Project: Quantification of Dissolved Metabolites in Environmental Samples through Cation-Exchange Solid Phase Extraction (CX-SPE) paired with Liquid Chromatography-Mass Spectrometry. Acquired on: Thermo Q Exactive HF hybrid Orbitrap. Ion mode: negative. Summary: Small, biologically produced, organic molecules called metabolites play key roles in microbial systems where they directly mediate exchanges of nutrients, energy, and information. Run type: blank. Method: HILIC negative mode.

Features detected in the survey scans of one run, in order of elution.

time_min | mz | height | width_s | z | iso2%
6.41 | 92.032 | 8.5e4 | 11 | - | -
6.41 | 224.093 | 8.0e4 | 8 | - | -
6.41 | 174.067 | 7.9e4 | 8 | - | -
6.41 | 140.046 | 7.7e4 | 6 | - | -
6.41 | 191.057 | 7.4e4 | 6 | - | -
6.41 | 211.276 | 6.0e4 | 16 | - | -
6.41 | 178.062 | 4.7e4 | 11 | - | -
6.41 | 134.972 | 4.7e4 | 94 | - | -
6.41 | 205.073 | 4.6e4 | 8 | - | -
6.41 | 183.983 | 4.4e4 | 19 | - | -
6.42 | 135.067 | 2.0e5 | 6 | - | -
6.42 | 149.046 | 1.8e5 | 5 | - | -
6.42 | 161.083 | 1.4e5 | 5 | - | -
6.42 | 157.025 | 1.2e5 | 14 | - | -
6.42 | 116.024 | 1.2e5 | 8 | - | -
6.42 | 293.176 | 1.1e5 | 140 | - | -
6.42 | 114.019 | 1.1e5 | 11 | - | -
6.42 | 199.073 | 5.3e4 | 8 | - | -
6.44 | 257.240 | 5.4e4 | 41 | - | -
6.44 | 139.975 | 4.3e4 | 17 | - | -
6.45 | 61.017 | 9.3e4 | 22 | - | -
6.45 | 158.126 | 4.9e4 | 54 | - | -
6.45 | 379.138 | 4.3e4 | 17 | - | -
6.45 | 178.025 | 4.3e4 | 12 | - | -
6.47 | 128.034 | 2.8e5 | 22 | - | -
6.47 | 170.082 | 5.8e4 | 61 | - | -
6.47 | 135.038 | 4.0e4 | 10 | - | -
6.48 | 167.053 | 1.6e5 | 31 | - | -
6.50 | 229.026 | 4.6e4 | 13 | - | -
6.51 | 312.012 | 6.2e4 | 67 | - | -
6.51 | 189.491 | 5.6e4 | 13 | - | -
6.53 | 139.998 | 1.9e5 | 11 | - | -
6.55 | 84.044 | 7.4e4 | 40 | - | -
6.55 | 419.187 | 4.7e4 | 4 | - | -
6.58 | 152.002 | 7.1e4 | 11 | - | -
6.59 | 227.135 | 6.7e4 | 48 | - | -
6.61 | 167.001 | 4.4e4 | 13 | - | -
6.64 | 136.039 | 7.6e4 | 13 | - | -
6.64 | 78.973 | 4.4e4 | 30 | - | -
6.66 | 119.034 | 1.1e5 | 38 | - | -
6.66 | 188.994 | 8.0e4 | 22 | - | -
6.66 | 215.010 | 5.7e4 | 11 | - | -
6.67 | 61.027 | 7.1e4 | 10 | - | -
6.67 | 288.058 | 6.4e4 | 46 | - | -
6.67 | 304.203 | 5.8e4 | 12 | - | -
6.67 | 171.831 | 4.5e4 | 18 | - | -
6.69 | 168.058 | 1.5e5 | 255 | - | -
6.69 | 281.249 | 8.1e4 | 72 | - | -
6.70 | 214.080 | 2.9e5 | 11 | - | -
6.70 | 201.001 | 1.6e5 | 12 | - | -
6.70 | 373.968 | 1.6e5 | 10 | - | -
6.70 | 261.977 | 1.1e5 | 14 | - | -
6.70 | 61.027 | 8.0e4 | 9 | - | -
6.70 | 64.000 | 7.7e4 | 906 | - | -
6.70 | 169.834 | 7.2e4 | 22 | - | -
6.70 | 167.836 | 7.0e4 | 20 | - | -
6.70 | 284.980 | 6.7e4 | 14 | - | -
6.70 | 257.962 | 5.3e4 | 8 | - | -
6.70 | 304.194 | 4.3e4 | 11 | - | -
6.72 | 411.091 | 2.9e5 | 12 | 1 | -
6.72 | 68.013 | 2.9e5 | 10 | - | -
6.72 | 93.033 | 2.3e5 | 62 | - | -
6.72 | 191.009 | 1.7e5 | 18 | - | -
6.72 | 389.047 | 1.2e5 | 10 | - | -
6.72 | 451.946 | 7.9e4 | 10 | - | -
6.72 | 164.082 | 6.3e4 | 8 | - | -
6.72 | 118.029 | 6.1e4 | 10 | - | -
6.72 | 174.067 | 5.4e4 | 4 | - | -
6.72 | 239.113 | 5.3e4 | 211 | - | -
6.72 | 99.044 | 5.3e4 | 41 | - | -
6.72 | 123.019 | 4.9e4 | 48 | - | -
6.72 | 265.157 | 4.3e4 | 10 | - | -
6.73 | 136.051 | 3.6e5 | 10 | - | -
6.73 | 130.040 | 3.4e5 | 11 | - | -
6.73 | 148.051 | 3.1e5 | 10 | - | -
6.73 | 163.062 | 3.0e5 | 10 | - | -
6.73 | 131.035 | 2.8e5 | 9 | - | -
6.73 | 118.040 | 2.8e5 | 9 | - | -
6.73 | 66.009 | 2.4e5 | 7 | - | -
6.73 | 159.067 | 2.3e5 | 11 | - | -
6.73 | 186.078 | 2.2e5 | 7 | - | -
6.73 | 122.035 | 2.1e5 | 9 | - | -
6.73 | 107.024 | 1.8e5 | 10 | - | -
6.73 | 90.009 | 1.6e5 | 8 | - | -
6.73 | 177.078 | 1.5e5 | 9 | - | -
6.73 | 108.056 | 1.5e5 | 10 | - | -
6.73 | 189.078 | 1.4e5 | 12 | - | -
6.73 | 144.056 | 1.4e5 | 11 | - | -
6.73 | 175.062 | 1.4e5 | 10 | - | -
6.73 | 67.029 | 1.3e5 | 7 | - | -
6.73 | 173.083 | 1.3e5 | 10 | - | -
6.73 | 123.067 | 1.3e5 | 9 | - | -
6.73 | 93.008 | 1.3e5 | 9 | - | -
6.73 | 134.071 | 1.3e5 | 9 | - | -
6.73 | 135.067 | 1.3e5 | 10 | - | -
6.73 | 198.078 | 1.3e5 | 10 | - | -
6.73 | 108.019 | 1.3e5 | 12 | - | -
6.73 | 172.062 | 1.2e5 | 11 | - | -
6.73 | 149.046 | 1.1e5 | 10 | - | -
6.73 | 162.078 | 9.9e4 | 10 | - | -
6.73 | 202.073 | 9.6e4 | 10 | - | -
6.73 | 156.996 | 9.6e4 | 19 | - | -
6.73 | 89.013 | 9.3e4 | 4 | - | -
6.73 | 116.024 | 9.3e4 | 10 | - | -
6.73 | 190.073 | 8.3e4 | 9 | - | -
6.73 | 216.089 | 8.3e4 | 15 | - | -
6.73 | 225.089 | 8.1e4 | 25 | - | -
6.73 | 191.094 | 8.0e4 | 9 | - | -
6.73 | 422.994 | 7.8e4 | 8 | - | -
6.73 | 133.040 | 7.1e4 | 11 | - | -
6.73 | 160.062 | 6.0e4 | 12 | - | -
6.73 | 79.029 | 5.2e4 | 17 | - | -
6.73 | 197.009 | 4.8e4 | 15 | - | -
6.73 | 237.089 | 4.7e4 | 8 | - | -
6.73 | 158.072 | 4.5e4 | 9 | - | -
6.73 | 140.046 | 4.4e4 | 8 | - | -
6.73 | 178.062 | 4.4e4 | 8 | - | -
6.73 | 115.029 | 4.3e4 | 6 | - | -
6.73 | 117.045 | 4.3e4 | 9 | - | -
6.73 | 203.093 | 4.2e4 | 38 | - | -
6.73 | 176.082 | 4.2e4 | 10 | - | -
6.73 | 109.051 | 4.2e4 | 21 | - | -
6.75 | 61.036 | 6.7e4 | 19 | - | -
6.75 | 94.040 | 4.3e4 | 7 | - | -
6.75 | 124.039 | 4.2e4 | 13 | - | -
6.77 | 188.004 | 6.5e4 | 20 | - | -
6.78 | 61.116 | 1.8e5 | 7 | - | -
6.78 | 116.959 | 4.8e4 | 58 | - | -
6.80 | 166.014 | 4.3e4 | 15 | - | -
6.80 | 227.131 | 4.1e4 | 5 | - | -
6.81 | 114.935 | 2.7e5 | 6 | - | -
6.81 | 61.002 | 1.3e5 | 9 | - | -
6.81 | 258.044 | 8.9e4 | 12 | - | -
6.83 | 214.080 | 2.3e5 | 30 | - | -
6.83 | 141.001 | 1.5e5 | 132 | - | -
6.83 | 131.009 | 1.5e5 | 9 | - | -
6.83 | 162.030 | 8.9e4 | 32 | - | -
6.84 | 182.993 | 1.5e5 | 15 | - | -
6.84 | 212.132 | 7.9e4 | 67 | - | -
6.86 | 61.116 | 1.8e5 | 18 | - | -
6.87 | 130.086 | 7.6e4 | 11 | - | -
6.87 | 171.102 | 6.1e4 | 60 | - | -
6.87 | 215.010 | 4.8e4 | 50 | - | -
6.87 | 184.001 | 4.7e4 | 12 | - | -
6.91 | 61.002 | 2.6e5 | 6 | - | -
6.94 | 215.129 | 8.7e4 | 15 | - | -
6.94 | 110.071 | 7.3e4 | 98 | - | -
6.94 | 196.499 | 4.4e4 | 14 | - | -
6.94 | 122.071 | 4.3e4 | 23 | - | -
6.94 | 152.034 | 4.3e4 | 41 | - | -
6.95 | 122.975 | 1.8e5 | 84 | - | -
6.95 | 167.053 | 1.5e5 | 18 | - | -
6.95 | 137.035 | 1.5e5 | 21 | - | -
6.95 | 156.066 | 7.2e4 | 68 | - | -
6.95 | 130.014 | 7.2e4 | 13 | - | -
6.97 | 114.935 | 3.1e5 | 22 | - | -
6.97 | 124.051 | 2.5e5 | 6 | - | -
6.97 | 122.035 | 2.5e5 | 6 | - | -
6.97 | 90.009 | 1.5e5 | 10 | - | -
6.97 | 181.025 | 1.2e5 | 13 | - | -
6.97 | 121.040 | 1.1e5 | 6 | - | -
6.97 | 198.078 | 1.1e5 | 8 | - | -
6.97 | 183.067 | 8.5e4 | 5 | - | -
6.97 | 216.089 | 7.1e4 | 7 | - | -
6.97 | 152.046 | 7.1e4 | 4 | - | -
6.97 | 158.046 | 7.1e4 | 8 | - | -
6.97 | 76.987 | 6.7e4 | 6 | - | -
6.97 | 107.060 | 6.5e4 | 14 | - | -
6.97 | 135.030 | 6.3e4 | 11 | - | -
6.97 | 98.035 | 5.8e4 | 10 | - | -
6.97 | 104.024 | 5.7e4 | 8 | - | -
6.97 | 148.062 | 5.6e4 | 21 | - | -
6.97 | 233.012 | 5.1e4 | 10 | - | -
6.97 | 207.050 | 5.1e4 | 54 | - | -
6.97 | 158.072 | 4.7e4 | 6 | - | -
6.97 | 228.089 | 4.7e4 | 7 | - | -
6.97 | 116.034 | 4.5e4 | 30 | - | -
6.97 | 187.073 | 4.2e4 | 34 | - | -
6.97 | 79.029 | 4.2e4 | 7 | - | -
6.97 | 151.062 | 4.2e4 | 12 | - | -
6.98 | 197.999 | 1.5e5 | 10 | 2 | -
6.98 | 134.071 | 8.2e4 | 11 | - | -
6.98 | 188.093 | 5.5e4 | 40 | - | -
7.01 | 133.050 | 2.9e5 | 11 | - | -
7.01 | 166.014 | 4.1e4 | 12 | - | -
7.03 | 95.060 | 5.1e4 | 10 | - | -
7.03 | 189.030 | 4.8e4 | 18 | - | -
7.03 | 156.056 | 4.7e4 | 18 | - | -
7.05 | 73.028 | 2.0e5 | 314 | - | -
7.05 | 124.001 | 4.5e4 | 37 | - | -
7.06 | 166.017 | 4.5e4 | 17 | - | -
7.08 | 419.186 | 4.1e4 | 15 | - | -
7.11 | 61.004 | 4.8e4 | 21 | - | -
7.11 | 87.019 | 4.4e4 | 22 | - | -
7.12 | 110.043 | 4.3e4 | 24 | - | -
7.16 | 116.928 | 1.5e5 | 87 | - | -
7.16 | 123.067 | 6.9e4 | 5 | - | -
7.16 | 174.078 | 6.3e4 | 14 | - | -
7.16 | 155.009 | 5.6e4 | 12 | - | -
7.16 | 78.973 | 4.9e4 | 112 | - | -
7.17 | 250.037 | 2.2e5 | 303 | - | -
7.17 | 123.901 | 1.4e5 | 58 | - | -
7.17 | 70.029 | 1.3e5 | 15 | - | -
7.17 | 164.035 | 1.2e5 | 25 | - | -
7.17 | 194.994 | 5.3e4 | 19 | - | -
7.19 | 133.051 | 2.7e5 | 6 | - | -
7.19 | 66.009 | 2.2e5 | 6 | - | -
7.19 | 122.035 | 2.2e5 | 7 | - | -
7.19 | 95.024 | 1.6e5 | 50 | - | -
7.19 | 99.019 | 1.5e5 | 19 | - | -
7.19 | 90.009 | 1.4e5 | 9 | - | -
7.19 | 108.019 | 1.2e5 | 7 | - | -
7.19 | 149.046 | 1.1e5 | 9 | - | -
7.19 | 135.067 | 1.0e5 | 8 | - | -
7.19 | 69.008 | 8.7e4 | 27 | - | -
7.19 | 202.073 | 8.4e4 | 29 | - | -
7.19 | 98.035 | 7.2e4 | 12 | - | -
7.19 | 84.019 | 7.1e4 | 18 | - | -
7.19 | 200.094 | 6.7e4 | 20 | - | -
7.19 | 79.029 | 6.4e4 | 5 | - | -
7.19 | 420.170 | 6.4e4 | 16 | - | -
7.19 | 108.039 | 5.4e4 | 7 | - | -
7.19 | 179.057 | 5.4e4 | 29 | - | -
7.19 | 104.024 | 5.1e4 | 9 | - | -
7.19 | 164.082 | 4.9e4 | 25 | - | -
7.19 | 142.040 | 4.6e4 | 11 | - | -
7.19 | 120.019 | 4.5e4 | 26 | - | -
7.19 | 138.030 | 4.4e4 | 29 | - | -
7.19 | 95.060 | 4.1e4 | 5 | - | -
7.20 | 200.173 | 4.5e4 | 35 | - | -
7.22 | 103.039 | 2.2e5 | 22 | - | -
7.23 | 355.098 | 1.4e5 | 124 | - | -
7.23 | 174.067 | 4.8e4 | 12 | - | -
7.23 | 241.218 | 4.2e4 | 14 | - | -
7.27 | 136.991 | 8.8e4 | 125 | - | -
7.27 | 212.017 | 6.1e4 | 16 | - | -
7.27 | 61.027 | 5.7e4 | 30 | - | -
7.28 | 160.062 | 5.3e4 | 13 | - | -
7.28 | 125.899 | 5.3e4 | 23 | - | -
7.28 | 76.987 | 4.4e4 | 9 | - | -
7.30 | 167.053 | 1.5e5 | 17 | - | -
7.31 | 114.935 | 2.7e5 | 8 | - | -
7.31 | 61.116 | 1.5e5 | 13 | - | -
7.31 | 121.040 | 9.3e4 | 20 | - | -
7.31 | 124.990 | 8.7e4 | 11 | - | -
7.31 | 227.130 | 5.5e4 | 19 | - | -
7.31 | 139.050 | 4.5e4 | 48 | - | -
7.31 | 155.035 | 4.3e4 | 10 | - | -
7.33 | 84.044 | 6.9e4 | 19 | - | -
7.34 | 214.080 | 2.2e5 | 54 | - | -
7.34 | 166.093 | 4.1e4 | 143 | - | -
7.37 | 190.002 | 5.8e4 | 21 | - | -
7.37 | 419.187 | 4.9e4 | 44 | - | -
7.37 | 302.001 | 4.2e4 | 9 | - | -
7.39 | 146.045 | 9.7e4 | 19 | - | -
7.39 | 165.030 | 5.2e4 | 30 | - | -
7.41 | 124.051 | 1.7e5 | 31 | - | -
7.41 | 108.056 | 1.4e5 | 24 | - | -
7.41 | 126.019 | 4.2e4 | 22 | - | -
7.42 | 144.029 | 6.4e4 | 15 | - | -
7.42 | 76.987 | 6.2e4 | 11 | - | -
7.42 | 95.060 | 5.0e4 | 11 | - | -
7.44 | 193.050 | 1.8e5 | 15 | - | -
7.44 | 144.066 | 9.4e4 | 28 | - | -
7.44 | 152.002 | 7.2e4 | 12 | - | -
7.44 | 378.146 | 6.0e4 | 12 | - | -
7.44 | 146.054 | 4.3e4 | 8 | - | -
7.45 | 167.053 | 1.7e5 | 67 | - | -
7.45 | 108.019 | 1.4e5 | 8 | - | -
7.45 | 90.009 | 1.3e5 | 8 | - | -
7.45 | 162.078 | 8.0e4 | 10 | - | -
7.45 | 119.024 | 7.8e4 | 8 | - | -
7.45 | 149.060 | 6.4e4 | 17 | - | -
7.45 | 84.019 | 6.3e4 | 18 | - | -
7.45 | 123.067 | 6.2e4 | 13 | - | -
7.45 | 191.093 | 5.3e4 | 16 | - | -
7.45 | 156.056 | 5.0e4 | 10 | - | -
7.45 | 228.089 | 4.5e4 | 21 | - | -
7.45 | 151.062 | 4.5e4 | 26 | - | -
7.45 | 243.100 | 4.5e4 | 14 | - | -
7.45 | 108.039 | 4.5e4 | 8 | - | -
7.45 | 107.037 | 4.3e4 | 12 | - | -
7.45 | 140.046 | 4.3e4 | 36 | - | -
7.45 | 104.024 | 4.2e4 | 11 | - | -
7.45 | 100.960 | 4.0e4 | 31 | - | -
7.47 | 471.943 | 4.0e4 | 32 | - | -
7.48 | 212.133 | 6.2e4 | 15 | - | -
7.50 | 94.029 | 2.5e5 | 18 | - | -
7.50 | 184.001 | 6.7e4 | 13 | - | -
7.50 | 160.062 | 6.3e4 | 11 | - | -
7.50 | 137.046 | 5.3e4 | 9 | - | -
7.50 | 174.067 | 4.6e4 | 10 | - | -
7.50 | 101.035 | 4.1e4 | 10 | - | -
7.52 | 114.935 | 2.8e5 | 27 | - | -
7.52 | 138.019 | 2.1e5 | 19 | - | -
7.52 | 152.985 | 1.1e5 | 8 | - | -
7.52 | 184.109 | 1.0e5 | 32 | - | -
7.52 | 137.024 | 6.8e4 | 11 | - | -
7.52 | 130.050 | 5.4e4 | 21 | - | -
7.53 | 243.088 | 5.3e4 | 18 | - | -
7.55 | 61.001 | 2.0e5 | 7 | - | -
7.55 | 212.019 | 6.9e4 | 13 | - | -
7.55 | 227.128 | 5.7e4 | 7 | - | -
7.56 | 137.986 | 2.5e5 | 10 | - | -
7.56 | 93.972 | 5.7e4 | 14 | - | -
7.56 | 171.102 | 4.7e4 | 30 | - | -
7.59 | 79.956 | 2.3e5 | 54 | - | -
7.59 | 123.970 | 1.4e5 | 14 | - | -
7.59 | 178.996 | 6.0e4 | 18 | - | -
7.59 | 94.963 | 4.7e4 | 15 | - | -
7.59 | 215.056 | 4.1e4 | 24 | - | -
7.59 | 258.922 | 4.1e4 | 5 | - | -
7.61 | 61.017 | 9.2e4 | 5 | - | -
7.61 | 181.025 | 4.9e4 | 14 | - | -
7.62 | 119.034 | 1.4e5 | 24 | - | -
7.65 | 228.034 | 3.4e5 | 15 | 1 | -
7.65 | 61.998 | 7.2e4 | 14 | - | -
7.65 | 125.899 | 6.2e4 | 13 | - | -
7.65 | 194.973 | 5.5e4 | 10 | - | -
7.65 | 132.029 | 5.0e4 | 34 | - | -
7.67 | 194.012 | 2.3e5 | 11 | - | -
7.67 | 164.082 | 5.5e4 | 31 | - | -
7.69 | 61.027 | 5.8e4 | 6 | - | -
7.70 | 119.946 | 4.0e4 | 16 | - | -
7.73 | 122.035 | 1.7e5 | 4 | - | -
7.73 | 156.056 | 5.5e4 | 6 | - | -
7.73 | 228.089 | 5.3e4 | 13 | - | -
7.73 | 203.093 | 4.5e4 | 28 | - | -
7.73 | 230.105 | 4.5e4 | 8 | - | -
7.75 | 212.017 | 6.5e4 | 32 | - | -
7.75 | 100.052 | 5.9e4 | 14 | - | -
7.75 | 174.078 | 5.8e4 | 14 | - | -
7.75 | 310.130 | 5.2e4 | 94 | - | -
7.77 | 116.934 | 1.1e5 | 82 | - | -
7.77 | 117.091 | 7.3e4 | 28 | - | -
7.77 | 61.027 | 6.2e4 | 8 | - | -
7.77 | 61.004 | 5.8e4 | 6 | - | -
7.81 | 227.130 | 6.1e4 | 13 | - | -
7.81 | 253.029 | 4.4e4 | 7 | - | -
7.83 | 265.148 | 4.1e4 | 25 | - | -
7.84 | 125.899 | 5.1e4 | 8 | - | -
7.86 | 131.035 | 2.7e5 | 10 | - | -
7.86 | 82.029 | 1.9e5 | 6 | - | -
7.86 | 90.009 | 1.4e5 | 5 | - | -
7.86 | 210.078 | 7.1e4 | 15 | - | -
7.86 | 117.045 | 5.8e4 | 10 | - | -
7.86 | 158.072 | 4.9e4 | 18 | - | -
7.86 | 191.056 | 4.4e4 | 17 | - | -
7.86 | 94.997 | 4.1e4 | 16 | - | -
7.87 | 61.027 | 5.8e4 | 9 | - | -
7.87 | 124.001 | 4.8e4 | 28 | - | -
7.89 | 188.035 | 7.4e4 | 13 | - | -
7.89 | 94.963 | 4.6e4 | 9 | - | -
7.91 | 161.035 | 6.9e4 | 14 | - | -
7.92 | 102.019 | 1.6e5 | 16 | - | -
7.92 | 61.116 | 1.5e5 | 24 | - | -
7.94 | 61.998 | 7.9e4 | 9 | - | -
7.95 | 114.935 | 2.7e5 | 29 | - | -
7.95 | 61.027 | 7.0e4 | 19 | - | -
7.97 | 227.093 | 1.0e5 | 237 | - | -
7.99 | 256.029 | 4.8e4 | 11 | - | -
8.00 | 108.019 | 9.6e4 | 5 | - | -
8.00 | 257.939 | 9.3e4 | 49 | - | -
8.00 | 179.056 | 4.5e4 | 20 | - | -
8.00 | 200.094 | 4.2e4 | 15 | - | -
8.00 | 120.019 | 4.1e4 | 33 | - | -
8.02 | 119.024 | 5.6e4 | 7 | - | -
8.02 | 227.997 | 4.0e4 | 10 | - | -
8.03 | 61.116 | 1.4e5 | 6 | - | -
8.03 | 146.965 | 1.2e5 | 64 | - | -
8.06 | 119.946 | 5.0e4 | 14 | - | -
8.10 | 164.082 | 4.5e4 | 24 | - | -
8.10 | 207.050 | 4.4e4 | 8 | - | -
8.11 | 93.045 | 6.5e4 | 13 | - | -
8.11 | 227.127 | 6.5e4 | 30 | - | -
8.11 | 125.899 | 6.1e4 | 18 | - | -
8.11 | 234.922 | 4.9e4 | 34 | - | -
8.11 | 168.029 | 4.8e4 | 6 | - | -
8.11 | 393.010 | 4.4e4 | 286 | - | -
8.13 | 118.040 | 1.5e5 | 21 | - | -
8.14 | 107.043 | 1.6e5 | 21 | - | -
8.14 | 201.113 | 1.6e5 | 9 | - | -
8.14 | 130.040 | 1.6e5 | 13 | - | -
8.14 | 137.035 | 1.3e5 | 18 | - | -
8.14 | 122.035 | 1.2e5 | 11 | - | -
8.14 | 108.019 | 7.6e4 | 9 | - | -
8.14 | 123.019 | 4.5e4 | 9 | - | -
8.14 | 104.024 | 4.4e4 | 19 | - | -
8.14 | 84.019 | 4.4e4 | 7 | - | -
8.16 | 61.116 | 1.6e5 | 8 | - | -
8.16 | 211.276 | 5.9e4 | 19 | - | -
8.17 | 141.001 | 1.4e5 | 90 | - | -
8.17 | 100.052 | 6.3e4 | 13 | - | -
8.17 | 189.983 | 5.1e4 | 12 | - | -
8.17 | 244.029 | 5.0e4 | 9 | - | -
8.19 | 133.065 | 4.2e4 | 9 | - | -
8.19 | 366.035 | 4.2e4 | 33 | - | -
8.20 | 190.002 | 8.9e4 | 17 | - | -
8.22 | 61.017 | 1.3e5 | 7 | - | -
8.22 | 212.017 | 6.7e4 | 24 | - | -
